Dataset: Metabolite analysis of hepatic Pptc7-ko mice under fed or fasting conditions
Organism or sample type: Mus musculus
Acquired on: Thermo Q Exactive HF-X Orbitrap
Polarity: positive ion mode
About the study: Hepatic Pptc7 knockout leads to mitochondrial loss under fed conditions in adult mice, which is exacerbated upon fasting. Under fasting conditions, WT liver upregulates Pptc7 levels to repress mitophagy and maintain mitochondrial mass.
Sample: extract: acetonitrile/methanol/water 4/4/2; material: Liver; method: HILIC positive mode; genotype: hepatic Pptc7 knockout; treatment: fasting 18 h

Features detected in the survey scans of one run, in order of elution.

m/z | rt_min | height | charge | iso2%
257.099 | 2.47 | 2.8e5 | - | -
267.032 | 2.48 | 4.5e5 | - | -
269.183 | 2.48 | 4.2e5 | - | -
290.086 | 2.48 | 3.4e5 | - | -
290.269 | 2.49 | 1.6e6 | - | -
267.817 | 2.49 | 9.1e5 | - | -
269.101 | 2.50 | 3.1e6 | - | -
683.311 | 2.50 | 1.2e6 | - | -
266.088 | 2.50 | 9.3e5 | - | -
346.331 | 2.50 | 8.7e5 | - | -
286.310 | 2.50 | 6.9e5 | - | -
120.966 | 2.50 | 6.2e5 | - | -
309.131 | 2.50 | 4.6e5 | - | -
561.266 | 2.50 | 4.3e5 | - | -
645.241 | 2.50 | 3.9e5 | 1 | -
222.152 | 2.50 | 3.3e5 | - | -
341.222 | 2.50 | 2.5e5 | - | -
874.564 | 2.50 | 2.4e5 | - | -
482.405 | 2.51 | 3.9e5 | - | -
195.123 | 2.51 | 2.6e5 | - | -
104.993 | 2.52 | 3.1e6 | 1 | -
79.990 | 2.52 | 1.5e6 | - | -
74.097 | 2.52 | 9.0e5 | - | -
533.326 | 2.53 | 6.2e5 | - | -
781.380 | 2.53 | 3.1e5 | 1 | -
164.967 | 2.53 | 3.1e5 | - | -
936.719 | 2.53 | 2.8e5 | - | -
480.278 | 2.54 | 1.6e6 | - | -
130.159 | 2.54 | 1.2e6 | - | -
274.567 | 2.55 | 3.1e5 | - | -
481.281 | 2.57 | 4.7e5 | - | -
462.267 | 2.57 | 3.3e5 | - | -
538.281 | 2.58 | 1.2e6 | 1 | -
79.990 | 2.59 | 1.6e6 | - | -
86.097 | 2.61 | 1.2e6 | - | -
170.117 | 2.64 | 2.5e5 | - | -
694.495 | 2.65 | 5.8e5 | - | -
273.253 | 2.65 | 3.0e5 | - | -
260.258 | 2.65 | 2.5e5 | - | -
357.356 | 2.66 | 2.7e5 | - | -
